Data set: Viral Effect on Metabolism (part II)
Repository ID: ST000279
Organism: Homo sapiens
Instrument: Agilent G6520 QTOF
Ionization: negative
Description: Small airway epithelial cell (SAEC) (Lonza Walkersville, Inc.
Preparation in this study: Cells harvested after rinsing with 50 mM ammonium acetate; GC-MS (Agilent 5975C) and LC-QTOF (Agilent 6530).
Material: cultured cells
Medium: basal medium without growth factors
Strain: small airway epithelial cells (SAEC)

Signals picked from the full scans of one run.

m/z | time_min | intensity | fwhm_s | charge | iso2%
234.922 | 19.75 | 1.4e3 | 64 | - | -
196.995 | 19.75 | 1.0e3 | 19 | - | -
520.917 | 19.77 | 2.4e3 | 13 | 1 | -
297.203 | 19.77 | 1.2e3 | 8 | - | -
176.981 | 19.79 | 1.2e3 | 16 | - | -
402.994 | 19.80 | 3.3e3 | 12 | 1 | -
542.895 | 19.80 | 1.4e3 | 10 | - | -
176.930 | 19.82 | 1.5e3 | 41 | - | -
382.549 | 19.82 | 1.4e3 | 12 | - | -
505.459 | 19.82 | 1.4e3 | 9 | - | -
564.946 | 19.82 | 1.3e3 | 11 | - | -
365.233 | 19.84 | 1.3e3 | 10 | - | -
526.913 | 19.84 | 1.2e3 | 9 | - | -
516.449 | 19.84 | 9.9e2 | 12 | - | -
547.945 | 19.87 | 1.2e3 | 8 | - | -
550.943 | 19.89 | 2.1e3 | 26 | - | -
1034.975 | 19.90 | 1.3e3 | 29 | - | -
520.996 | 19.90 | 1.2e3 | 14 | - | -
740.028 | 19.90 | 1.2e3 | 26 | - | -
609.957 | 19.90 | 1.1e3 | 32 | - | -
371.537 | 19.92 | 3.3e3 | 10 | 2 | -
408.010 | 19.92 | 2.2e3 | 32 | 1 | -
625.938 | 19.92 | 1.5e3 | 31 | - | -
546.942 | 19.92 | 1.3e3 | 21 | - | -
354.855 | 19.92 | 1.0e3 | 34 | - | -
571.922 | 19.92 | 9.8e2 | 25 | - | -
346.055 | 19.94 | 3.5e3 | 31 | 1 | -
623.944 | 19.94 | 3.0e3 | 27 | - | -
588.976 | 19.94 | 2.3e3 | 28 | - | -
551.939 | 19.94 | 1.3e3 | 25 | - | -
1034.981 | 19.94 | 1.0e3 | 18 | - | -
392.902 | 19.95 | 3.5e3 | 27 | - | -
661.900 | 19.95 | 1.9e3 | 30 | 1 | 42
260.864 | 19.95 | 1.2e3 | 20 | - | -
264.475 | 19.95 | 1.1e3 | 28 | - | -
447.998 | 19.97 | 2.5e3 | 34 | - | -
567.923 | 19.97 | 1.4e3 | 27 | - | -
760.194 | 19.99 | 1.9e3 | 25 | 1 | -
311.468 | 19.99 | 1.6e3 | 24 | - | -
589.974 | 19.99 | 1.5e3 | 32 | - | -
535.951 | 19.99 | 1.5e3 | 26 | 1 | -
754.045 | 19.99 | 1.1e3 | 28 | - | -
645.924 | 20.00 | 2.1e3 | 30 | - | -
134.970 | 20.00 | 1.7e3 | 181 | - | -
984.004 | 20.00 | 9.9e2 | 6 | - | -
176.934 | 20.00 | 9.8e2 | 6 | - | -
547.942 | 20.02 | 2.0e3 | 30 | - | -
624.945 | 20.02 | 1.1e3 | 27 | - | -
158.925 | 20.04 | 2.6e3 | 31 | - | -
566.927 | 20.05 | 1.7e3 | 32 | - | -
307.078 | 20.05 | 1.5e3 | 104 | - | -
538.950 | 20.05 | 1.1e3 | 23 | 2 | -
932.285 | 20.07 | 1.2e3 | 28 | - | -
528.460 | 20.09 | 1.8e3 | 20 | - | -
516.020 | 20.10 | 1.4e3 | 30 | - | -
603.908 | 20.10 | 1.0e3 | 7 | - | -
581.899 | 20.12 | 1.4e3 | 31 | - | -
365.238 | 20.12 | 1.1e3 | 23 | - | -
499.276 | 20.15 | 9.8e2 | 26 | - | -
241.217 | 20.19 | 1.2e3 | 77 | - | -
253.069 | 20.19 | 1.2e3 | 11 | - | -
285.098 | 20.20 | 3.3e3 | 235 | - | -
186.981 | 20.27 | 1.2e3 | 13 | - | -
312.983 | 20.29 | 1.0e3 | 33 | - | -
253.072 | 20.30 | 1.2e3 | 16 | - | -
270.879 | 20.30 | 9.9e2 | 38 | - | -
167.025 | 20.32 | 1.5e3 | 61 | - | -
583.340 | 20.32 | 1.1e3 | 42 | - | -
335.902 | 20.35 | 1.0e3 | 48 | - | -
489.277 | 20.39 | 1.2e3 | 22 | - | -
210.919 | 20.40 | 2.4e3 | 48 | - | -
297.201 | 20.40 | 1.4e3 | 41 | - | -
477.328 | 20.40 | 1.0e3 | 6 | - | -
448.268 | 20.45 | 1.2e3 | 49 | - | -
271.022 | 20.45 | 1.0e3 | 8 | - | -
338.988 | 20.47 | 1.2e3 | 11 | - | -
365.234 | 20.47 | 1.1e3 | 10 | - | -
325.019 | 20.50 | 1.3e3 | 70 | - | -
175.163 | 20.52 | 1.2e3 | 9 | - | -
419.276 | 20.52 | 1.2e3 | 14 | - | -
591.336 | 20.54 | 1.4e3 | 166 | - | -
247.054 | 20.55 | 2.8e3 | 56 | - | -
198.954 | 20.55 | 1.3e3 | 30 | - | -
304.171 | 20.55 | 1.0e3 | 52 | - | -
195.035 | 20.59 | 1.1e3 | 9 | - | -
173.078 | 20.59 | 9.8e2 | 121 | - | -
297.201 | 20.60 | 1.1e3 | 103 | - | -
270.881 | 20.62 | 1.3e3 | 45 | - | -
271.027 | 20.62 | 1.0e3 | 8 | - | -
461.289 | 20.64 | 1.5e3 | 61 | 1 | -
487.281 | 20.64 | 1.0e3 | 56 | - | -
312.987 | 20.65 | 1.1e3 | 42 | - | -
463.288 | 20.69 | 1.6e3 | 29 | - | -
132.996 | 20.69 | 1.1e3 | 52 | - | -
448.268 | 20.69 | 1.0e3 | 12 | - | -
263.036 | 20.70 | 1.5e3 | 16 | - | -
409.279 | 20.72 | 1.3e3 | 50 | - | -
271.022 | 20.72 | 1.1e3 | 7 | - | -
233.924 | 20.74 | 1.6e3 | 38 | - | -
291.213 | 20.75 | 1.0e3 | 43 | - | -
249.023 | 20.77 | 2.3e3 | 52 | - | -
474.280 | 20.79 | 1.0e3 | 52 | - | -
214.913 | 20.80 | 1.2e3 | 34 | - | -
186.976 | 20.85 | 1.6e3 | 14 | - | -
196.994 | 20.85 | 1.3e3 | 30 | - | -
396.862 | 20.87 | 1.5e3 | 64 | - | -
173.079 | 20.87 | 1.0e3 | 4 | - | -
235.181 | 20.87 | 9.8e2 | 70 | - | -
435.287 | 20.89 | 2.3e3 | 56 | - | -
188.940 | 20.89 | 1.1e3 | 13 | - | -
116.998 | 20.89 | 1.0e3 | 4 | - | -
271.023 | 20.89 | 1.0e3 | 13 | - | -
209.069 | 20.90 | 1.6e3 | 62 | - | -
192.070 | 20.92 | 1.0e3 | 70 | - | -
174.059 | 20.99 | 1.8e3 | 192 | - | -
271.083 | 20.99 | 1.1e3 | 19 | - | -
463.991 | 21.02 | 2.1e3 | 15 | - | -
463.292 | 21.02 | 1.4e3 | 17 | - | -
440.871 | 21.02 | 1.0e3 | 44 | - | -
198.957 | 21.04 | 1.3e3 | 18 | - | -
271.472 | 21.04 | 1.3e3 | 11 | - | -
442.015 | 21.05 | 3.5e3 | 16 | - | -
565.939 | 21.05 | 2.5e3 | 14 | - | -
559.938 | 21.07 | 3.5e3 | 15 | 1 | 13
581.923 | 21.07 | 2.2e3 | 15 | 1 | 15
338.894 | 21.07 | 1.1e3 | 48 | - | -
475.299 | 21.07 | 1.1e3 | 98 | - | -
234.923 | 21.09 | 1.8e3 | 32 | - | -
247.056 | 21.10 | 2.5e3 | 7 | 1 | -
396.864 | 21.10 | 1.6e3 | 20 | - | -
365.231 | 21.10 | 1.3e3 | 11 | - | -
253.073 | 21.12 | 1.5e3 | 27 | - | -
391.250 | 21.14 | 1.2e3 | 83 | - | -
583.342 | 21.14 | 1.0e3 | 47 | - | -
259.923 | 21.15 | 1.2e3 | 14 | - | -
461.291 | 21.19 | 1.3e3 | 8 | 1 | -
167.025 | 21.19 | 1.2e3 | 25 | - | -
173.078 | 21.19 | 1.1e3 | 20 | - | -
186.978 | 21.22 | 1.7e3 | 28 | - | -
432.265 | 21.22 | 1.2e3 | 101 | - | -
338.897 | 21.24 | 1.4e3 | 18 | - | -
249.024 | 21.25 | 2.6e3 | 12 | - | -
209.069 | 21.29 | 1.7e3 | 93 | - | -
489.277 | 21.29 | 1.2e3 | 10 | - | -
288.912 | 21.30 | 1.2e3 | 35 | - | -
409.280 | 21.30 | 1.1e3 | 26 | - | -
307.080 | 21.30 | 1.1e3 | 12 | - | -
196.995 | 21.30 | 1.0e3 | 11 | - | -
247.055 | 21.32 | 2.8e3 | 76 | 1 | -
98.952 | 21.34 | 1.5e3 | 175 | - | -
609.351 | 21.34 | 1.3e3 | 151 | - | -
275.106 | 21.34 | 1.1e3 | 79 | - | -
347.212 | 21.34 | 1.1e3 | 55 | - | -
284.269 | 21.35 | 1.5e3 | 10 | - | -
365.233 | 21.35 | 1.3e3 | 9 | - | -
204.913 | 21.37 | 1.6e3 | 71 | - | -
307.075 | 21.39 | 1.0e3 | 22 | - | -
983.998 | 21.40 | 3.5e3 | 4 | - | -
1177.236 | 21.40 | 1.4e3 | 13 | - | -
253.217 | 21.40 | 1.3e3 | 39 | - | -
957.974 | 21.40 | 1.1e3 | 17 | - | -
1041.041 | 21.40 | 1.1e3 | 88 | - | -
114.926 | 21.42 | 1.5e3 | 170 | - | -
356.993 | 21.42 | 1.2e3 | 28 | - | -
461.287 | 21.44 | 1.2e3 | 109 | 1 | -
249.023 | 21.45 | 2.4e3 | 58 | - | -
463.293 | 21.47 | 1.3e3 | 6 | - | -
176.976 | 21.47 | 1.0e3 | 9 | - | -
259.921 | 21.49 | 1.3e3 | 38 | - | -
1034.991 | 21.49 | 1.2e3 | 98 | - | -
196.997 | 21.49 | 1.0e3 | 12 | - | -
94.981 | 21.50 | 1.1e3 | 101 | - | -
235.181 | 21.50 | 1.0e3 | 21 | - | -
116.997 | 21.52 | 1.2e3 | 9 | - | -
214.915 | 21.54 | 1.4e3 | 29 | - | -
448.269 | 21.55 | 1.3e3 | 81 | - | -
253.071 | 21.59 | 1.5e3 | 66 | - | -
198.955 | 21.60 | 1.5e3 | 53 | - | -
463.285 | 21.60 | 1.4e3 | 45 | - | -
461.292 | 21.64 | 1.2e3 | 23 | - | -
435.285 | 21.65 | 2.0e3 | 24 | - | -
288.917 | 21.75 | 1.2e3 | 8 | - | -
272.879 | 21.79 | 1.1e3 | 12 | - | -
294.889 | 21.79 | 1.1e3 | 61 | - | -
117.000 | 21.79 | 1.0e3 | 16 | - | -
365.232 | 21.82 | 1.2e3 | 17 | - | -
195.032 | 21.82 | 1.0e3 | 16 | - | -
271.025 | 21.87 | 1.4e3 | 26 | - | -
275.106 | 21.87 | 1.2e3 | 44 | - | -
435.285 | 21.92 | 2.0e3 | 44 | - | -
263.037 | 21.92 | 1.5e3 | 73 | - | -
248.972 | 21.94 | 1.5e3 | 73 | - | -
293.891 | 21.95 | 1.2e3 | 46 | - | -
137.936 | 21.95 | 1.2e3 | 49 | - | -
116.999 | 21.95 | 1.0e3 | 6 | - | -
294.890 | 21.97 | 1.0e3 | 27 | - | -
599.376 | 21.99 | 1.1e3 | 76 | - | -
196.993 | 21.99 | 1.0e3 | 48 | - | -
214.912 | 22.04 | 1.6e3 | 26 | - | -
192.070 | 22.05 | 1.1e3 | 58 | - | -
